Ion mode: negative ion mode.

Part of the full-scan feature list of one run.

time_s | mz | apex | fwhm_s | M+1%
896 | 114.937 | 2.6e1 | 7 | -
897 | 128.930 | 9.1e0 | 5 | -
897 | 465.346 | 3.4e1 | 4 | -
897 | 174.868 | 3.3e1 | 8 | -
898 | 325.187 | 3.1e1 | 13 | -
898 | 118.931 | 2.4e1 | 8 | -
898 | 145.932 | 2.1e1 | 3 | -
899 | 705.467 | 1.5e1 | 4 | -
900 | 134.900 | 3.5e1 | 9 | -
900 | 174.871 | 3.3e1 | 9 | -
900 | 481.718 | 8.1e0 | 4 | -
900 | 199.854 | 6.4e1 | 4 | -
900 | 452.334 | 1.4e1 | 5 | -
901 | 290.781 | 2.1e1 | 5 | -
901 | 217.863 | 1.1e1 | 5 | -
901 | 1133.858 | 1.7e1 | 5 | -
902 | 299.787 | 2.0e1 | 5 | -
902 | 485.290 | 3.7e1 | 4 | -
903 | 274.799 | 3.0e1 | 4 | -
903 | 141.927 | 1.4e1 | 7 | -
903 | 821.512 | 1.2e1 | 3 | -
904 | 925.209 | 1.7e1 | 4 | -
905 | 113.929 | 3.6e1 | 11 | -
905 | 276.792 | 2.5e1 | 3 | -
905 | 531.121 | 1.5e1 | 3 | -
905 | 137.012 | 1.1e1 | 10 | -
906 | 1120.876 | 2.0e1 | 4 | -
907 | 1119.857 | 2.5e1 | 6 | -
907 | 735.483 | 1.2e1 | 5 | -
908 | 274.795 | 4.7e1 | 7 | -
908 | 216.857 | 6.2e1 | 10 | -
908 | 316.786 | 1.7e1 | 2 | -
909 | 184.869 | 2.3e1 | 10 | -
910 | 101.934 | 4.8e1 | 21 | -
910 | 378.707 | 1.2e1 | 6 | -
910 | 697.507 | 3.5e1 | 5 | -
910 | 383.713 | 1.0e1 | 4 | -
911 | 683.517 | 2.6e1 | 10 | -
911 | 183.864 | 1.7e1 | 4 | -
911 | 141.925 | 1.4e1 | 8 | -
911 | 214.870 | 1.3e1 | 5 | -
911 | 276.794 | 2.6e1 | 8 | -
912 | 274.793 | 3.9e1 | 3 | -
912 | 1134.864 | 1.8e1 | 4 | -
912 | 451.345 | 4.4e1 | 6 | -
912 | 184.870 | 2.2e1 | 4 | -
912 | 127.935 | 1.4e1 | 5 | -
913 | 485.292 | 3.7e1 | 7 | -
913 | 669.502 | 3.0e1 | 5 | -
913 | 145.926 | 1.5e1 | 6 | -
913 | 113.929 | 4.1e1 | 11 | -
914 | 711.518 | 3.5e1 | 3 | -
914 | 325.191 | 3.2e1 | 5 | -
914 | 118.931 | 2.9e1 | 11 | -
914 | 134.897 | 3.1e1 | 38 | -
914 | 966.829 | 2.9e1 | 6 | 56
914 | 1120.875 | 2.6e1 | 5 | -
914 | 979.800 | 1.8e1 | 6 | -
915 | 374.718 | 2.5e1 | 8 | -
915 | 697.493 | 2.4e1 | 4 | -
915 | 198.867 | 1.3e1 | 9 | -
916 | 272.802 | 3.2e1 | 4 | -
916 | 276.785 | 2.3e1 | 3 | -
916 | 372.729 | 1.2e1 | 3 | -
916 | 216.856 | 6.8e1 | 5 | -
916 | 274.798 | 4.5e1 | 6 | -
916 | 1120.834 | 2.2e1 | 4 | -
916 | 197.864 | 1.9e1 | 13 | -
916 | 293.182 | 1.8e1 | 5 | -
917 | 145.930 | 2.0e1 | 11 | -
917 | 486.292 | 1.6e1 | 4 | -
917 | 136.895 | 1.3e1 | 4 | -
917 | 979.761 | 2.1e1 | 3 | -
918 | 759.605 | 1.1e1 | 4 | -
918 | 572.443 | 1.7e1 | 11 | -
919 | 272.795 | 2.6e1 | 9 | -
919 | 952.795 | 1.7e1 | 6 | -
919 | 801.574 | 1.6e1 | 5 | -
919 | 392.720 | 1.6e1 | 4 | -
919 | 713.190 | 2.8e1 | 7 | -
919 | 709.474 | 1.7e1 | 5 | -
920 | 763.571 | 2.7e1 | 5 | -
920 | 466.349 | 1.4e1 | 6 | -
920 | 926.256 | 1.3e1 | 5 | -
920 | 276.796 | 2.1e1 | 2 | -
920 | 826.529 | 1.8e1 | 4 | -
920 | 980.784 | 1.6e1 | 4 | -
920 | 788.551 | 9.1e0 | 4 | -
921 | 1134.860 | 2.6e1 | 7 | -
921 | 176.862 | 1.8e1 | 7 | -
922 | 293.180 | 2.4e1 | 3 | -
922 | 708.528 | 1.7e1 | 2 | -
922 | 114.938 | 5.5e1 | 26 | -
922 | 101.934 | 4.9e1 | 11 | -
922 | 201.858 | 3.0e1 | 3 | -
922 | 1120.876 | 2.9e1 | 7 | -
923 | 1134.877 | 2.8e1 | 12 | -
923 | 217.860 | 2.5e1 | 3 | -
923 | 967.848 | 1.6e1 | 7 | -
923 | 531.135 | 1.5e1 | 4 | -
923 | 711.505 | 4.5e1 | 10 | -
923 | 965.796 | 4.4e1 | 3 | 66
923 | 641.430 | 4.0e1 | 9 | -
923 | 214.867 | 2.0e1 | 5 | -
923 | 300.783 | 1.4e1 | 8 | -
924 | 125.933 | 5.4e1 | 33 | -
924 | 272.798 | 2.3e1 | 6 | -
924 | 699.501 | 1.9e1 | 4 | -
925 | 390.720 | 1.9e1 | 6 | -
925 | 698.493 | 1.9e1 | 5 | -
925 | 1119.859 | 2.9e1 | 4 | -
925 | 765.596 | 1.2e1 | 4 | -
925 | 141.929 | 1.1e1 | 4 | -
926 | 118.935 | 3.7e1 | 7 | -
926 | 276.789 | 2.5e1 | 6 | -
926 | 189.858 | 1.5e1 | 5 | -
926 | 485.284 | 4.1e1 | 3 | -
927 | 274.793 | 4.5e1 | 5 | -
928 | 216.856 | 6.4e1 | 5 | -
928 | 118.932 | 3.2e1 | 16 | -
928 | 627.450 | 2.8e1 | 4 | -
928 | 176.866 | 1.8e1 | 6 | -
928 | 287.788 | 1.5e1 | 11 | -
928 | 965.811 | 5.0e1 | 18 | 64
929 | 465.347 | 5.3e1 | 21 | -
929 | 325.188 | 2.8e1 | 6 | -
929 | 127.934 | 1.5e1 | 5 | -
929 | 374.719 | 3.0e1 | 4 | -
929 | 921.417 | 7.1e0 | 6 | -
930 | 712.510 | 3.1e1 | 8 | -
930 | 467.364 | 1.5e1 | 5 | -
930 | 284.787 | 1.5e1 | 8 | -
930 | 114.938 | 5.0e1 | 12 | -
930 | 683.506 | 3.8e1 | 7 | -
930 | 293.184 | 3.2e1 | 6 | -
930 | 901.685 | 1.8e1 | 4 | -
931 | 1133.872 | 3.9e1 | 4 | -
931 | 174.869 | 3.3e1 | 12 | -
931 | 134.900 | 2.9e1 | 7 | -
931 | 686.533 | 2.0e1 | 3 | -
931 | 476.199 | 1.5e1 | 4 | -
931 | 308.751 | 1.4e1 | 4 | -
931 | 146.931 | 1.2e1 | 6 | -
931 | 711.509 | 5.9e1 | 5 | -
931 | 572.436 | 2.3e1 | 12 | -
931 | 190.864 | 1.3e1 | 6 | -
932 | 274.795 | 5.1e1 | 9 | -
932 | 979.800 | 3.1e1 | 8 | -
932 | 316.788 | 2.1e1 | 6 | -
933 | 395.262 | 5.6e1 | 8 | -
933 | 805.623 | 3.0e1 | 6 | -
933 | 713.194 | 2.4e1 | 5 | -
933 | 102.936 | 2.2e1 | 4 | -
933 | 709.494 | 2.0e1 | 7 | -
933 | 713.515 | 3.0e1 | 5 | -
933 | 272.797 | 2.9e1 | 7 | -
933 | 466.342 | 1.8e1 | 5 | -
933 | 278.785 | 1.4e1 | 6 | -
933 | 809.586 | 9.1e0 | 5 | -
934 | 916.694 | 1.4e1 | 3 | -
934 | 1069.773 | 1.3e1 | 5 | -
935 | 183.862 | 1.4e1 | 3 | -
935 | 807.641 | 1.2e1 | 4 | -
935 | 538.337 | 1.1e1 | 3 | -
936 | 276.791 | 2.9e1 | 3 | -
936 | 118.929 | 2.5e1 | 3 | -
936 | 685.488 | 2.9e1 | 7 | -
936 | 102.939 | 2.6e1 | 3 | -
936 | 197.861 | 2.3e1 | 11 | -
937 | 683.514 | 3.6e1 | 4 | -
937 | 1120.877 | 3.5e1 | 4 | -
937 | 216.858 | 7.1e1 | 9 | -
937 | 951.787 | 3.1e1 | 4 | -
937 | 189.863 | 1.3e1 | 3 | -
938 | 176.856 | 1.4e1 | 5 | -
938 | 965.808 | 5.8e1 | 3 | -
938 | 201.862 | 4.1e1 | 24 | -
938 | 979.781 | 3.1e1 | 4 | -
938 | 711.494 | 2.9e1 | 4 | -
938 | 1105.854 | 2.2e1 | 7 | -
938 | 176.866 | 2.0e1 | 4 | -
939 | 395.268 | 4.5e1 | 21 | -
939 | 290.787 | 1.9e1 | 7 | -
939 | 465.342 | 5.6e1 | 3 | -
939 | 683.501 | 4.6e1 | 6 | -
939 | 283.786 | 2.7e1 | 6 | -
939 | 278.787 | 1.4e1 | 5 | -
939 | 172.875 | 1.4e1 | 8 | -
939 | 487.632 | 1.3e1 | 6 | -
940 | 1119.876 | 5.0e1 | 11 | -
940 | 806.634 | 2.8e1 | 6 | -
940 | 202.866 | 1.4e1 | 4 | -
940 | 134.900 | 2.3e1 | 3 | -
941 | 628.451 | 7.2e1 | 13 | -
941 | 376.715 | 1.8e1 | 6 | -
942 | 697.514 | 4.8e1 | 4 | -
942 | 486.286 | 1.6e1 | 2 | -
942 | 102.939 | 3.3e1 | 5 | -
942 | 967.844 | 2.0e1 | 6 | -
942 | 759.632 | 1.4e1 | 3 | -
943 | 216.856 | 6.1e1 | 2 | -
943 | 966.799 | 4.8e1 | 8 | -
943 | 325.187 | 2.5e1 | 10 | -
943 | 183.862 | 1.9e1 | 4 | -
943 | 629.444 | 1.9e1 | 4 | -
943 | 671.521 | 1.7e1 | 3 | -
943 | 684.521 | 2.7e1 | 4 | -
944 | 805.621 | 3.7e1 | 8 | -
944 | 272.798 | 2.6e1 | 10 | -
944 | 276.792 | 2.0e1 | 7 | -
944 | 486.308 | 1.8e1 | 4 | -
944 | 274.794 | 3.8e1 | 15 | -
944 | 197.865 | 1.9e1 | 8 | -
944 | 807.627 | 1.5e1 | 4 | -
945 | 118.932 | 3.2e1 | 13 | -
945 | 1001.271 | 1.8e1 | 3 | -
945 | 966.813 | 4.6e1 | 4 | -
945 | 174.867 | 3.3e1 | 10 | -
945 | 1083.740 | 1.6e1 | 6 | -
946 | 267.796 | 8.1e0 | 3 | -
946 | 669.517 | 4.3e1 | 6 | -
946 | 217.864 | 1.6e1 | 5 | -
947 | 381.284 | 3.2e1 | 11 | -
947 | 789.242 | 1.4e1 | 7 | -
947 | 184.870 | 4.1e1 | 28 | -
947 | 214.869 | 1.3e1 | 3 | -
948 | 1047.793 | 2.4e1 | 11 | -
948 | 438.347 | 8.9e0 | 4 | -
948 | 805.617 | 3.5e1 | 3 | -
948 | 134.902 | 2.7e1 | 6 | -
948 | 160.923 | 1.1e1 | 5 | -
949 | 951.804 | 3.6e1 | 4 | -
949 | 134.899 | 3.3e1 | 11 | -
949 | 202.862 | 1.6e1 | 7 | -
949 | 1121.870 | 3.5e1 | 7 | -
949 | 102.938 | 3.1e1 | 9 | -
949 | 705.465 | 2.0e1 | 3 | -
949 | 197.860 | 1.8e1 | 5 | -
950 | 357.168 | 5.6e1 | 7 | -
950 | 125.932 | 5.1e1 | 56 | -
950 | 485.289 | 4.1e1 | 21 | -
950 | 114.938 | 3.5e1 | 48 | -
950 | 683.496 | 5.4e1 | 4 | -
950 | 356.177 | 2.8e1 | 6 | -
950 | 359.159 | 2.7e1 | 5 | -
950 | 325.186 | 1.8e1 | 5 | -
950 | 427.175 | 1.5e1 | 3 | -
950 | 713.334 | 1.5e1 | 3 | -
951 | 1133.847 | 6.4e1 | 7 | -
951 | 101.935 | 6.2e1 | 33 | -
951 | 613.406 | 4.5e1 | 7 | -
951 | 713.189 | 3.3e1 | 13 | -
951 | 429.088 | 2.9e1 | 4 | -
952 | 967.802 | 3.2e1 | 6 | -
952 | 183.860 | 1.9e1 | 11 | -
952 | 1104.840 | 1.3e1 | 11 | -
953 | 697.496 | 4.6e1 | 13 | -
953 | 174.869 | 2.2e1 | 19 | -
953 | 201.864 | 4.3e1 | 6 | -
953 | 917.691 | 1.9e1 | 4 | -
954 | 902.685 | 1.8e1 | 5 | -
954 | 671.526 | 1.8e1 | 3 | -
954 | 184.868 | 4.9e1 | 32 | -
954 | 437.344 | 2.8e1 | 18 | -
954 | 197.865 | 1.9e1 | 8 | -
954 | 707.496 | 1.7e1 | 5 | -
955 | 926.227 | 2.2e1 | 7 | -
956 | 339.192 | 2.8e1 | 3 | -
956 | 431.180 | 1.8e1 | 4 | -
956 | 181.870 | 9.1e0 | 5 | -
956 | 381.180 | 5.2e1 | 6 | -
956 | 437.350 | 3.7e1 | 6 | -
956 | 281.254 | 3.6e1 | 3 | -
956 | 118.935 | 3.3e1 | 5 | -
957 | 113.929 | 5.9e1 | 72 | -
957 | 725.506 | 2.6e1 | 3 | -
957 | 136.900 | 1.7e1 | 12 | -
957 | 453.185 | 1.2e1 | 6 | -
957 | 467.327 | 6.0e1 | 8 | -
957 | 1134.872 | 5.1e1 | 24 | 82
957 | 134.899 | 3.7e1 | 23 | -
957 | 701.521 | 2.9e1 | 6 | -
957 | 1147.901 | 1.9e1 | 4 | -
958 | 144.927 | 5.1e1 | 32 | -
958 | 479.370 | 3.0e1 | 7 | -
958 | 198.866 | 2.7e1 | 6 | -
958 | 383.714 | 1.4e1 | 4 | -
958 | 374.718 | 1.0e1 | 3 | -
958 | 805.625 | 4.5e1 | 15 | -
958 | 1106.846 | 3.0e1 | 8 | -
958 | 468.333 | 3.0e1 | 7 | -
958 | 283.791 | 2.6e1 | 5 | -
959 | 485.297 | 4.1e1 | 6 | -
959 | 701.536 | 2.9e1 | 5 | -
959 | 202.864 | 1.9e1 | 6 | -
959 | 222.850 | 1.8e1 | 3 | -
960 | 952.796 | 3.6e1 | 4 | -
960 | 1122.842 | 1.7e1 | 5 | -
960 | 705.531 | 1.0e1 | 6 | -
960 | 683.519 | 5.6e1 | 6 | -
960 | 684.508 | 3.6e1 | 7 | -
960 | 437.343 | 3.5e1 | 4 | -
960 | 765.603 | 1.6e1 | 3 | -
960 | 579.126 | 1.0e1 | 6 | -
961 | 967.824 | 3.2e1 | 7 | -
961 | 714.188 | 1.8e1 | 4 | -
961 | 160.922 | 1.2e1 | 6 | -
962 | 916.682 | 2.1e1 | 3 | -
962 | 118.932 | 2.5e1 | 4 | -
963 | 925.253 | 2.5e1 | 4 | -
963 | 274.800 | 2.4e1 | 6 | -
963 | 523.341 | 1.4e1 | 6 | -
963 | 1134.850 | 5.6e1 | 10 | -
963 | 185.863 | 1.9e1 | 6 | -
963 | 1118.853 | 1.4e1 | 6 | -
964 | 697.496 | 4.3e1 | 15 | -
964 | 1034.775 | 1.2e1 | 4 | -
965 | 521.343 | 5.7e1 | 4 | -
965 | 669.518 | 4.6e1 | 12 | -
965 | 691.547 | 2.5e1 | 6 | -
965 | 902.705 | 2.5e1 | 3 | -
965 | 190.865 | 1.0e1 | 2 | -
965 | 569.397 | 7.3e0 | 3 | -
966 | 424.383 | 5.3e1 | 3 | -
966 | 218.830 | 1.3e1 | 9 | -
966 | 299.785 | 1.2e1 | 6 | -
966 | 980.795 | 4.9e1 | 11 | -
966 | 485.289 | 3.8e1 | 7 | -
966 | 198.871 | 2.4e1 | 4 | -
966 | 183.859 | 1.8e1 | 5 | -
967 | 555.438 | 2.6e1 | 7 | -
967 | 495.354 | 1.9e1 | 8 | -
967 | 1013.806 | 1.0e1 | 5 | -
967 | 123.907 | 8.5e0 | 3 | -
967 | 966.798 | 5.9e1 | 2 | -
967 | 1047.810 | 2.6e1 | 9 | -
967 | 410.275 | 2.3e1 | 5 | -
968 | 572.436 | 4.7e1 | 16 | -
968 | 806.635 | 3.2e1 | 11 | -
968 | 283.784 | 2.8e1 | 3 | -
968 | 118.931 | 2.6e1 | 4 | -
968 | 759.627 | 2.1e1 | 5 | -
968 | 1104.855 | 1.2e1 | 5 | -
968 | 1108.818 | 1.0e1 | 4 | -
968 | 182.995 | 9.1e0 | 5 | -
968 | 293.186 | 3.5e1 | 9 | -
969 | 1033.789 | 2.2e1 | 3 | -
969 | 202.858 | 1.9e1 | 5 | -
969 | 1135.866 | 4.3e1 | 5 | -
969 | 1148.866 | 3.0e1 | 3 | -
969 | 845.604 | 1.9e1 | 6 | -
969 | 381.277 | 1.9e1 | 5 | -
969 | 712.528 | 1.6e1 | 6 | -
969 | 1118.867 | 1.6e1 | 4 | -
970 | 423.259 | 3.4e1 | 6 | -
970 | 1034.778 | 1.7e1 | 4 | -
970 | 714.199 | 1.2e1 | 3 | -
970 | 125.935 | 4.3e1 | 4 | -
970 | 1092.868 | 2.3e1 | 5 | -
970 | 807.654 | 2.3e1 | 6 | -
970 | 789.215 | 1.1e1 | 4 | -
971 | 198.867 | 2.1e1 | 6 | -
971 | 1121.864 | 4.5e1 | 9 | -
971 | 1049.799 | 2.4e1 | 6 | -
971 | 641.429 | 2.1e1 | 7 | -
971 | 197.863 | 2.1e1 | 5 | -
972 | 926.240 | 2.1e1 | 8 | -
972 | 915.682 | 3.7e1 | 13 | -
972 | 215.855 | 1.3e1 | 5 | -
972 | 396.263 | 1.2e1 | 4 | -
973 | 1122.877 | 2.6e1 | 6 | -
973 | 467.339 | 2.2e1 | 4 | -
973 | 355.164 | 1.3e1 | 11 | -
973 | 657.530 | 3.8e1 | 7 | -
973 | 452.341 | 3.6e1 | 9 | -
973 | 274.795 | 1.6e1 | 3 | -
973 | 447.358 | 7.1e0 | 5 | -
974 | 967.810 | 4.9e1 | 14 | -
974 | 888.692 | 1.8e1 | 3 | -
974 | 383.714 | 1.1e1 | 5 | -
974 | 1097.751 | 9.1e0 | 6 | -
974 | 118.934 | 2.7e1 | 10 | -
975 | 485.289 | 4.2e1 | 5 | -
975 | 1091.843 | 3.1e1 | 4 | -
975 | 132.926 | 1.2e1 | 6 | -
975 | 901.692 | 3.7e1 | 9 | -
975 | 136.899 | 1.3e1 | 4 | -
976 | 805.628 | 5.6e1 | 12 | -
976 | 916.676 | 2.3e1 | 4 | -
977 | 968.808 | 1.6e1 | 5 | -
977 | 888.669 | 1.6e1 | 3 | -
977 | 126.933 | 9.1e0 | 5 | -
977 | 951.784 | 6.4e1 | 10 | -
977 | 1147.868 | 2.8e1 | 5 | -
977 | 102.939 | 2.4e1 | 5 | -
977 | 1033.768 | 2.3e1 | 11 | -
978 | 1105.862 | 5.2e1 | 5 | -
978 | 480.342 | 1.4e1 | 5 | -
978 | 123.905 | 9.1e0 | 5 | -
978 | 425.107 | 6.8e0 | 3 | -
